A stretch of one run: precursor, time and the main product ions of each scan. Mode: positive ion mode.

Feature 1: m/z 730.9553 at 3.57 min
169.111 = 100
197.109 = 81
730.955 = 49
615.872 = 35
559.327 = 29
231.154 = 28
616.372 = 28
263.124 = 25
510.800 = 23
559.830 = 22
310.202 = 21
211.126 = 19
672.414 = 18
511.301 = 16

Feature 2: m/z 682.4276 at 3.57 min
211.126 = 100
441.301 = 94
231.153 = 86
183.128 = 78
360.183 = 72
185.144 = 59
263.124 = 53
324.217 = 49
510.800 = 47
86.064 = 46
229.138 = 42
245.113 = 41
511.301 = 30
213.141 = 30

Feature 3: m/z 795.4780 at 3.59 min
795.477 = 100
231.154 = 74
441.302 = 51
280.153 = 47
211.126 = 43
183.128 = 37
393.242 = 37
326.160 = 35
86.064 = 33
439.250 = 31
478.263 = 29
680.394 = 29
199.088 = 29
680.895 = 25

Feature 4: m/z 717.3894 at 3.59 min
245.098 = 100
409.202 = 59
583.323 = 54
508.274 = 51
381.206 = 28
584.326 = 21
169.111 = 21
455.261 = 19
310.129 = 17
509.277 = 16
410.205 = 15
480.277 = 14
342.172 = 14
607.345 = 14

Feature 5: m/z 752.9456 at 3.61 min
360.183 = 100
263.125 = 36
361.186 = 26
264.128 = 6
751.438 = 6
638.352 = 5
362.188 = 4
459.255 = 3
211.126 = 3
195.093 = 3
308.185 = 3
70.030 = 2
537.301 = 2
197.109 = 2

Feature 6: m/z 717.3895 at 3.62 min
245.098 = 100
409.201 = 51
189.066 = 48
508.274 = 47
583.324 = 41
381.207 = 26
169.111 = 24
584.322 = 22
310.129 = 19
455.261 = 16
480.277 = 16
607.345 = 15
509.277 = 15
342.172 = 15

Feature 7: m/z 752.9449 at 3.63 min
360.183 = 100
263.125 = 35
361.186 = 25
264.128 = 7
751.437 = 5
638.351 = 4
362.189 = 4
459.256 = 3
211.126 = 3
195.093 = 3
308.186 = 3
70.030 = 3
197.109 = 2
537.302 = 2

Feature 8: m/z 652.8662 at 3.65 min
409.202 = 100
508.274 = 77
583.323 = 75
169.112 = 57
381.206 = 57
342.172 = 51
455.261 = 49
310.128 = 41
116.042 = 40
584.326 = 30
410.206 = 27
509.277 = 26
245.102 = 25
227.086 = 25

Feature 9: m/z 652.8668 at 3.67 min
409.201 = 100
583.322 = 73
508.274 = 68
169.111 = 66
381.205 = 58
342.171 = 57
455.260 = 51
116.042 = 45
310.129 = 42
245.103 = 32
584.325 = 31
227.085 = 28
480.277 = 26
427.265 = 25

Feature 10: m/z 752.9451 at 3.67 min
360.183 = 100
263.125 = 38
361.186 = 25
264.128 = 6
751.438 = 6
638.352 = 4
362.189 = 4
459.254 = 3
211.126 = 3
70.030 = 3
183.128 = 3
197.109 = 3
195.093 = 3
126.028 = 2

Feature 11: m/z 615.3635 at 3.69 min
342.172 = 100
116.043 = 93
583.323 = 68
455.261 = 52
227.086 = 47
120.054 = 44
245.113 = 42
70.030 = 37
427.264 = 35
226.102 = 35
217.116 = 33
169.111 = 32
584.327 = 32
183.128 = 31

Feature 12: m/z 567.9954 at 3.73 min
169.112 = 100
338.126 = 39
437.198 = 36
197.109 = 31
231.154 = 28
86.064 = 27
409.202 = 27
510.800 = 22
70.030 = 21
183.129 = 19
118.058 = 14
511.302 = 13
438.200 = 11
170.115 = 11

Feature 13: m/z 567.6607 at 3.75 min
169.111 = 100
338.125 = 39
437.198 = 37
86.064 = 30
231.154 = 30
409.201 = 28
197.109 = 25
183.128 = 19
70.030 = 17
510.801 = 16
118.058 = 15
511.301 = 12
404.719 = 12
170.115 = 11

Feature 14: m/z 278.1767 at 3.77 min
191.065 = 100
233.116 = 72
218.091 = 68
117.042 = 60
205.082 = 53
105.040 = 53
91.023 = 41
155.062 = 37
179.064 = 34
204.074 = 33
203.067 = 32
178.057 = 30
278.177 = 30
192.071 = 26

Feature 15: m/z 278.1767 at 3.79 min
191.065 = 100
233.116 = 66
218.092 = 66
117.042 = 64
105.040 = 58
205.082 = 51
91.023 = 43
155.062 = 40
204.074 = 35
203.066 = 33
179.064 = 32
278.177 = 31
178.057 = 30
192.072 = 24

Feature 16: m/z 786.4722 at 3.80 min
231.154 = 100
441.302 = 64
183.129 = 57
211.126 = 55
86.064 = 50
478.262 = 46
393.242 = 44
421.239 = 34
566.318 = 32
280.152 = 31
324.217 = 29
614.845 = 29
566.819 = 24
552.319 = 22

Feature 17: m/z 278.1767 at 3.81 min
191.065 = 100
218.091 = 71
233.116 = 63
117.042 = 61
205.082 = 54
105.040 = 54
91.022 = 48
155.062 = 40
203.066 = 35
179.064 = 33
204.074 = 32
192.071 = 28
278.176 = 28
178.056 = 28

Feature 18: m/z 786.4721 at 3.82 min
231.154 = 100
86.064 = 51
211.126 = 51
183.129 = 50
441.301 = 47
478.262 = 38
393.242 = 36
421.239 = 35
280.153 = 29
566.316 = 26
324.216 = 26
615.345 = 25
552.319 = 22
614.845 = 21

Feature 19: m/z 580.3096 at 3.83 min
263.125 = 100
169.111 = 72
229.137 = 65
70.030 = 50
239.122 = 48
110.041 = 40
86.064 = 31
197.109 = 31
129.075 = 28
118.059 = 22
226.139 = 21
136.049 = 17
231.152 = 16
120.053 = 15

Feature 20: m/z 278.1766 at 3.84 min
191.065 = 100
117.042 = 75
218.091 = 74
233.115 = 59
105.040 = 54
205.082 = 51
91.022 = 47
204.074 = 37
203.066 = 37
155.062 = 35
179.064 = 31
178.057 = 30
278.178 = 27
129.043 = 24

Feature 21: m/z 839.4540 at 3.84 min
508.273 = 100
409.201 = 81
583.322 = 46
607.343 = 35
381.206 = 30
509.276 = 30
489.234 = 28
480.276 = 23
227.086 = 23
169.111 = 23
410.203 = 22
584.324 = 19
263.128 = 17
608.345 = 16

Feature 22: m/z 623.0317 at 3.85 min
540.004 = 100
623.031 = 82
477.985 = 37
558.015 = 32
393.964 = 22
475.990 = 21
455.982 = 20
415.965 = 15
413.970 = 14
189.067 = 14
331.944 = 13
541.007 = 10
351.951 = 9
457.978 = 7

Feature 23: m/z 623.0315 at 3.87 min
540.004 = 100
623.032 = 84
477.986 = 40
558.015 = 35
393.964 = 24
475.990 = 24
455.983 = 20
413.971 = 17
189.066 = 16
415.966 = 13
331.943 = 13
351.951 = 9
541.006 = 9
289.930 = 7

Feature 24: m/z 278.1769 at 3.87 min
191.065 = 100
218.091 = 60
233.116 = 60
117.041 = 59
205.081 = 56
105.041 = 46
91.022 = 42
278.176 = 40
203.068 = 33
155.063 = 32
178.056 = 31
204.073 = 27
192.070 = 23
217.081 = 19

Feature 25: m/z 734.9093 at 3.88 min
189.067 = 100
263.125 = 12
86.064 = 10
86.028 = 10
680.395 = 9
190.069 = 9
70.030 = 7
120.053 = 6
227.086 = 6
622.028 = 6
652.405 = 6
583.321 = 5
188.084 = 5
573.338 = 5

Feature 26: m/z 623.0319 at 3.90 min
540.004 = 100
623.031 = 85
477.985 = 37
558.015 = 32
393.963 = 24
475.990 = 21
455.983 = 19
413.971 = 15
415.967 = 14
331.944 = 10
541.006 = 8
189.067 = 8
351.950 = 8
289.930 = 7

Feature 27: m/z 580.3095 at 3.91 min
263.125 = 100
70.030 = 37
110.042 = 34
226.138 = 33
169.112 = 31
129.076 = 30
197.109 = 22
86.063 = 21
120.052 = 19
264.128 = 18
166.063 = 17
577.336 = 16
209.073 = 15
229.137 = 15

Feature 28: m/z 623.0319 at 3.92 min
540.004 = 100
623.032 = 77
477.985 = 39
558.015 = 34
393.963 = 27
475.989 = 25
455.982 = 20
413.970 = 15
415.966 = 15
331.943 = 12
351.951 = 10
541.006 = 9
289.931 = 8
457.979 = 6

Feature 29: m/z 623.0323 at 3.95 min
540.004 = 100
623.031 = 75
477.985 = 42
558.015 = 33
393.963 = 27
475.989 = 25
455.982 = 22
189.066 = 19
413.970 = 17
331.944 = 14
415.965 = 14
351.950 = 11
541.006 = 11
289.931 = 9

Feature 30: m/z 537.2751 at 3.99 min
263.125 = 100
129.075 = 43
169.112 = 33
226.138 = 32
535.320 = 29
120.052 = 29
136.051 = 28
70.030 = 28
84.048 = 27
116.043 = 18
240.119 = 17
197.109 = 16
389.177 = 15
110.042 = 15

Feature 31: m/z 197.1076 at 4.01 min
154.050 = 100
70.030 = 51
124.085 = 47
197.106 = 35
98.030 = 25
169.110 = 23
72.045 = 15
126.005 = 15
153.044 = 13
100.046 = 11
111.997 = 11
98.946 = 11
141.112 = 10
180.080 = 10

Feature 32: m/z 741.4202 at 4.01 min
283.095 = 100
380.153 = 96
255.098 = 52
381.157 = 27
493.240 = 24
284.099 = 23
227.101 = 15
263.123 = 10
494.247 = 10
183.129 = 10
256.100 = 9
465.245 = 8
120.054 = 8
155.057 = 8

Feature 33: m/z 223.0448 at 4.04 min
208.994 = 100
207.014 = 85
190.981 = 58
191.983 = 13
169.015 = 12
73.013 = 10
151.000 = 10
209.994 = 9
196.956 = 8
210.989 = 8
214.967 = 6
192.979 = 6
208.019 = 6
148.986 = 6

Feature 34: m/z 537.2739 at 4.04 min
263.125 = 100
129.075 = 39
70.029 = 34
169.111 = 33
84.048 = 31
226.140 = 26
120.053 = 21
197.108 = 21
136.050 = 20
86.063 = 19
535.324 = 16
326.156 = 15
264.125 = 14
389.181 = 14

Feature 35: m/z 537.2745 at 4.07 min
263.125 = 100
129.075 = 40
226.138 = 39
70.030 = 31
169.113 = 28
120.053 = 23
84.049 = 21
197.109 = 20
245.113 = 18
136.049 = 17
166.065 = 17
217.115 = 17
110.041 = 17
389.180 = 17

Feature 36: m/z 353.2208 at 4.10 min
353.221 = 100
351.205 = 42
259.155 = 20
185.112 = 18
130.974 = 17
270.173 = 17
110.042 = 16
203.088 = 12
158.066 = 11
129.075 = 10
335.206 = 9
254.102 = 8
112.047 = 8
148.988 = 7

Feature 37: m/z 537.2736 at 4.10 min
263.124 = 100
129.076 = 45
226.138 = 27
136.050 = 26
197.110 = 24
169.112 = 23
70.030 = 20
264.128 = 19
240.119 = 16
84.049 = 16
535.320 = 16
120.052 = 16
326.162 = 16
155.057 = 15

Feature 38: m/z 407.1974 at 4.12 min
407.197 = 100
351.132 = 21
120.052 = 13
263.067 = 12
129.076 = 10
110.042 = 9
211.123 = 8
231.108 = 8
84.048 = 8
136.051 = 6
197.107 = 6
130.976 = 5
116.041 = 4
195.094 = 4

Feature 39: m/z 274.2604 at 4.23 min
274.260 = 100
256.248 = 31
88.045 = 10
70.030 = 8
102.061 = 8
106.057 = 7
155.061 = 7
191.068 = 6
148.987 = 5
260.069 = 5
218.085 = 5
217.080 = 5

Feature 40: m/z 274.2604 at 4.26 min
274.260 = 100
256.250 = 23
110.044 = 11
70.031 = 11
117.041 = 11
102.063 = 11
91.022 = 9
235.156 = 9
148.986 = 8
105.041 = 7
88.044 = 7
106.059 = 7
154.054 = 6
205.088 = 6

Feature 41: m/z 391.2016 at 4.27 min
391.202 = 100
389.212 = 21
110.041 = 5
129.076 = 5
148.988 = 4
84.012 = 4
373.173 = 3
120.054 = 3
84.047 = 3
147.056 = 3
111.049 = 3
70.031 = 3
195.075 = 3
241.111 = 2

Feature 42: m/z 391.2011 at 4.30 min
391.200 = 100
389.212 = 30
130.975 = 6
197.108 = 4
120.054 = 4
136.050 = 4
148.986 = 3
244.115 = 3
223.034 = 3
127.057 = 3
167.070 = 3

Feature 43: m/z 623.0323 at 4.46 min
540.004 = 100
623.032 = 82
477.986 = 44
558.015 = 34
393.964 = 25
475.990 = 25
455.983 = 20
413.970 = 17
415.966 = 15
331.944 = 14
351.951 = 11
541.006 = 9
289.931 = 7
457.979 = 7

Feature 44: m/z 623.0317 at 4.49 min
540.004 = 100
623.031 = 75
477.985 = 39
558.014 = 33
475.989 = 23
393.963 = 23
455.983 = 20
415.966 = 14
413.970 = 14
331.944 = 12
541.007 = 9
351.951 = 9
289.930 = 6
457.978 = 6

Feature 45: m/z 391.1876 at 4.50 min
374.182 = 100
391.190 = 99
359.155 = 53
211.060 = 36
375.185 = 30
389.210 = 28
335.118 = 20
360.159 = 14
318.116 = 13
130.975 = 12
376.190 = 10
129.075 = 10
336.125 = 10
120.052 = 9

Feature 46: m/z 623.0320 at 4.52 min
540.004 = 100
623.032 = 74
477.985 = 41
558.015 = 33
393.963 = 28
475.990 = 23
455.983 = 21
413.972 = 17
331.944 = 14
415.965 = 14
351.951 = 10
541.007 = 7
289.931 = 7
457.979 = 7

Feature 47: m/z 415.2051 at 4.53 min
119.058 = 100
135.054 = 18
107.056 = 12
120.061 = 11
91.022 = 4
133.039 = 2

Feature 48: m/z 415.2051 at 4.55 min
119.058 = 100
135.055 = 14
120.061 = 12
107.056 = 11
91.022 = 6
133.038 = 3
136.057 = 3

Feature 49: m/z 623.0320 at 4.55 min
540.004 = 100
623.032 = 78
477.986 = 39
558.015 = 33
393.963 = 25
475.989 = 23
455.983 = 20
413.970 = 15
415.967 = 12
331.943 = 12
541.006 = 9
351.952 = 8
289.931 = 7
457.977 = 6

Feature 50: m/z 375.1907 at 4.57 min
375.191 = 100
358.187 = 97
343.163 = 61
359.191 = 27
211.060 = 19
344.166 = 17
319.125 = 11
179.031 = 8
302.122 = 7
360.188 = 6
154.992 = 5
195.064 = 4
345.163 = 4
287.097 = 3

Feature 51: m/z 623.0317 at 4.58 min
540.004 = 100
623.031 = 84
477.985 = 36
558.014 = 31
475.990 = 23
393.963 = 22
455.982 = 18
413.971 = 14
415.966 = 12
331.944 = 10
541.006 = 8
351.952 = 8
457.979 = 7
289.930 = 6

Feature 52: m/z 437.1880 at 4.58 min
437.188 = 100
397.173 = 51
398.177 = 13
415.185 = 9
375.192 = 8
416.187 = 3
358.191 = 3
421.181 = 3
110.042 = 3
376.192 = 3
303.104 = 2
399.174 = 2
203.162 = 2
412.176 = 2

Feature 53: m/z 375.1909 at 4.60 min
358.187 = 100
375.191 = 90
343.163 = 74
359.191 = 28
344.166 = 21
211.060 = 19
319.125 = 11
179.031 = 10
302.122 = 8
360.189 = 7
154.992 = 5
195.064 = 5
287.097 = 5
345.164 = 4

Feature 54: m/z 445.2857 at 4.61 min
186.128 = 100
187.132 = 15
72.047 = 13
214.125 = 7
369.186 = 7
120.052 = 5
314.189 = 4
86.063 = 4
353.196 = 3
371.198 = 3
132.075 = 3
130.976 = 2
166.998 = 2
115.057 = 2

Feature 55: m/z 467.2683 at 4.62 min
354.180 = 100
467.269 = 46
254.122 = 31
355.185 = 25
148.986 = 11
120.053 = 9
84.047 = 8
70.029 = 8
110.042 = 8
130.974 = 7
447.167 = 7
255.129 = 7
299.248 = 6
266.142 = 5

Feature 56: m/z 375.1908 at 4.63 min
358.187 = 100
375.190 = 94
343.163 = 69
359.190 = 26
344.166 = 19
211.060 = 19
319.126 = 11
179.031 = 10
302.121 = 8
360.186 = 5
154.992 = 5
195.064 = 5
345.164 = 5
287.097 = 4

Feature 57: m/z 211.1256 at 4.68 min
98.029 = 100
154.050 = 76
70.030 = 74
211.124 = 71
138.102 = 56
183.126 = 37
114.063 = 36
86.064 = 25
72.009 = 17
166.101 = 14
153.043 = 13
155.055 = 11
111.998 = 10
155.131 = 10

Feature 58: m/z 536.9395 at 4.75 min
461.184 = 100
479.195 = 43
263.123 = 25
462.186 = 19
129.075 = 17
443.169 = 11
226.137 = 10
480.192 = 9
405.155 = 9
423.168 = 9
197.108 = 8
264.128 = 7
463.186 = 7
84.048 = 7

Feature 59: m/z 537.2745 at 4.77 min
461.183 = 100
479.194 = 26
462.188 = 17
263.123 = 14
443.173 = 12
169.111 = 9
405.156 = 7
423.165 = 7
129.075 = 7
226.137 = 7
84.048 = 6
197.109 = 5
326.164 = 5
70.030 = 5

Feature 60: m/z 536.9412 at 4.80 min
461.184 = 100
263.124 = 44
443.173 = 36
479.194 = 32
462.189 = 18
70.029 = 15
129.076 = 14
423.168 = 13
226.140 = 13
169.112 = 13
405.152 = 12
534.376 = 10
136.050 = 9
115.057 = 9

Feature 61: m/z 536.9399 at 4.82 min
461.181 = 100
263.124 = 39
443.171 = 37
479.197 = 30
70.030 = 24
129.078 = 17
136.049 = 16
462.184 = 16
169.112 = 14
226.136 = 12
217.116 = 11
120.053 = 11
84.048 = 10
148.989 = 10

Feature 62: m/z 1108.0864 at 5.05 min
1108.092 = 100
517.195 = 41
273.113 = 32
630.279 = 18
458.305 = 15
86.064 = 12
631.281 = 12
402.163 = 12
518.199 = 9
358.154 = 9
586.406 = 8
903.578 = 8
499.179 = 8
422.145 = 8

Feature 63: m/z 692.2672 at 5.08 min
283.250 = 100
476.232 = 46
600.218 = 27
494.243 = 27
284.255 = 20
477.231 = 14
618.224 = 13
601.222 = 10
86.065 = 9
130.973 = 6
396.278 = 6
482.306 = 6
283.205 = 5
692.268 = 5

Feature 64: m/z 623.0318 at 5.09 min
540.004 = 100
623.031 = 76
477.985 = 39
558.015 = 36
393.963 = 29
475.990 = 27
455.983 = 25
413.971 = 17
331.944 = 16
415.966 = 15
351.951 = 11
289.930 = 9
457.978 = 8
541.006 = 7

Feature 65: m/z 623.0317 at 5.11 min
540.004 = 100
623.031 = 80
477.985 = 40
558.015 = 35
393.964 = 25
475.989 = 23
455.983 = 22
415.967 = 16
413.969 = 15
331.943 = 14
351.950 = 10
541.007 = 9
289.930 = 9
457.978 = 6

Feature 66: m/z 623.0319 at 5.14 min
540.004 = 100
623.032 = 75
477.986 = 40
558.016 = 36
393.964 = 29
475.990 = 23
455.982 = 21
415.965 = 18
413.971 = 17
331.944 = 12
541.008 = 10
351.951 = 10
289.931 = 8
457.979 = 7

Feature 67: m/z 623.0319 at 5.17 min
540.004 = 100
623.032 = 77
477.985 = 39
558.015 = 34
393.964 = 27
475.989 = 25
455.983 = 24
415.966 = 15
413.970 = 15
331.943 = 14
351.949 = 12
541.006 = 9
289.931 = 8
269.923 = 6

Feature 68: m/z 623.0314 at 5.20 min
540.004 = 100
623.031 = 75
477.985 = 40
558.014 = 34
393.963 = 26
475.990 = 23
455.983 = 22
413.971 = 16
415.967 = 16
331.944 = 13
351.951 = 9
541.006 = 8
289.930 = 8
457.978 = 6

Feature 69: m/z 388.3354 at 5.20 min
283.250 = 100
132.076 = 60
284.253 = 19
388.333 = 14
114.062 = 10
133.080 = 8
150.087 = 6
88.044 = 3
130.975 = 2
86.065 = 2

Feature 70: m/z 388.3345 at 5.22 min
283.250 = 100
132.076 = 60
284.255 = 19
388.334 = 12
150.088 = 10
114.063 = 9
88.044 = 6
133.079 = 4
70.030 = 2

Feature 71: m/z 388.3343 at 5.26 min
283.251 = 100
132.076 = 76
284.255 = 15
388.335 = 12
114.061 = 6
133.079 = 6
225.026 = 6
70.029 = 5
285.259 = 5
150.089 = 4
226.027 = 4
88.045 = 4
130.977 = 3
134.080 = 3

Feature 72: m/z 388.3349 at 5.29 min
283.251 = 100
225.024 = 64
132.076 = 54
284.254 = 25
223.046 = 21
114.063 = 17
299.050 = 16
388.333 = 10
207.013 = 9
226.027 = 9
133.080 = 7
150.087 = 7
281.034 = 5
224.046 = 5

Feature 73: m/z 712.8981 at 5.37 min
231.063 = 100
302.106 = 50
201.105 = 39
417.138 = 33
86.064 = 33
229.103 = 24
530.224 = 21
258.094 = 19
129.077 = 18
399.127 = 18
286.128 = 18
203.065 = 15
284.146 = 14
199.160 = 11

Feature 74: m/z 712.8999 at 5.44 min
231.062 = 100
417.137 = 46
302.106 = 44
86.063 = 41
201.106 = 40
258.092 = 28
229.103 = 26
129.076 = 22
232.066 = 20
286.123 = 20
530.222 = 18
342.195 = 16
284.149 = 16
300.145 = 13

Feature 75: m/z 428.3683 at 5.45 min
309.268 = 100
310.271 = 27
311.283 = 4
147.090 = 4
121.073 = 4
84.047 = 3
428.367 = 3

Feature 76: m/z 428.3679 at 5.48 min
309.267 = 100
310.268 = 22
311.283 = 12
324.316 = 6
130.980 = 6
428.363 = 5
299.245 = 5
148.989 = 5
99.013 = 4

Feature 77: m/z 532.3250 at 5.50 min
311.283 = 100
312.285 = 25
532.326 = 10
102.061 = 5
408.338 = 5
263.129 = 4
129.076 = 4
313.294 = 3
142.060 = 3
309.268 = 3

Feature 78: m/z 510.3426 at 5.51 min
311.282 = 100
312.286 = 21
510.340 = 6
313.294 = 5
252.072 = 4
224.076 = 3
206.064 = 3
155.059 = 3
164.104 = 2
234.061 = 2
430.382 = 2
178.067 = 2
244.067 = 2

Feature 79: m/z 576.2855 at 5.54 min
230.053 = 100
212.041 = 46
150.088 = 24
132.076 = 24
311.282 = 18
231.055 = 9
292.004 = 8
496.328 = 7
232.050 = 6
213.044 = 6
416.369 = 5
312.284 = 5
417.368 = 3

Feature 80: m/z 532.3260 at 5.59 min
311.284 = 100
532.321 = 29
102.062 = 14
312.289 = 14
120.052 = 10
129.075 = 7
84.049 = 7
363.161 = 7

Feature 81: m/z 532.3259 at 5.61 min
311.283 = 100
363.167 = 53
307.095 = 38
312.287 = 23
355.202 = 22
263.130 = 20
229.138 = 17
129.076 = 16
529.345 = 16

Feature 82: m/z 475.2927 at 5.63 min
251.032 = 100
307.097 = 77
363.163 = 67
364.166 = 18
308.101 = 17
252.035 = 10
473.339 = 4
419.227 = 3
253.038 = 2

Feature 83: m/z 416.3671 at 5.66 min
311.283 = 100
132.076 = 75
312.286 = 23
416.369 = 18
114.062 = 7
133.079 = 7
150.088 = 6
251.031 = 4
88.044 = 4
313.289 = 3
70.030 = 2

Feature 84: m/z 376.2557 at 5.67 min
145.076 = 100
119.057 = 47
159.094 = 43
131.060 = 17
117.041 = 17
86.027 = 14
146.081 = 11
376.255 = 8
185.111 = 6
120.061 = 6
160.098 = 5
143.059 = 4
157.077 = 4
118.046 = 4

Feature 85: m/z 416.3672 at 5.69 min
311.283 = 100
132.076 = 89
312.287 = 29
416.366 = 21
114.064 = 10
133.080 = 8
150.089 = 8
88.043 = 4
251.031 = 4
313.291 = 3
70.029 = 3
283.252 = 3

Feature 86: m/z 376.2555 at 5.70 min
145.076 = 100
119.058 = 77
159.093 = 40
117.042 = 29
86.027 = 18
131.059 = 17
146.080 = 17
120.061 = 10
160.097 = 7
376.257 = 7
91.022 = 6
185.111 = 5
157.077 = 5
129.045 = 4

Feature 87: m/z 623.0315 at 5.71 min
540.003 = 100
623.032 = 77
477.986 = 40
558.015 = 31
393.963 = 27
475.990 = 25
455.983 = 21
413.970 = 17
331.943 = 16
415.965 = 15
351.951 = 10
289.932 = 9
541.005 = 8
457.979 = 8

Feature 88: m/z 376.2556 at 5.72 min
145.076 = 100
119.058 = 67
159.093 = 47
117.042 = 31
86.027 = 17
131.059 = 15
146.080 = 10
376.256 = 9
160.096 = 9
91.022 = 6
185.112 = 6
120.060 = 5
171.093 = 5
143.062 = 4

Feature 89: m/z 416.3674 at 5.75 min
311.284 = 100
132.076 = 81
312.285 = 32
416.365 = 23
114.063 = 13
150.088 = 9
133.080 = 8
88.045 = 4
313.294 = 2

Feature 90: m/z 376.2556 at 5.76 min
145.076 = 100
119.057 = 67
159.094 = 46
117.042 = 24
86.028 = 14
146.080 = 11
131.060 = 11
120.061 = 11
133.071 = 7
160.096 = 6
204.153 = 4
230.139 = 4
143.059 = 3
187.127 = 3

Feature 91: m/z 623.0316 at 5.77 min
540.004 = 100
623.031 = 75
477.984 = 41
558.015 = 31
393.964 = 25
475.989 = 22
455.984 = 19
415.966 = 14
413.970 = 13
331.944 = 12
541.005 = 8
351.951 = 8
289.931 = 7
457.978 = 6

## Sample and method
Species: Micrococcus sp.
Acquired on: impact HD
Preparation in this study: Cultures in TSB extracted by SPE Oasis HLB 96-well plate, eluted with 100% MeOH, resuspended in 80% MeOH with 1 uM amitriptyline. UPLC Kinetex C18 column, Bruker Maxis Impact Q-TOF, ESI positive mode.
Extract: SPE HLB, 100% MeOH elution
Medium: TSB
Setting: human skin isolate
Material: culture extract of skin isolate
Data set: Human Skin Microbiome Isolates
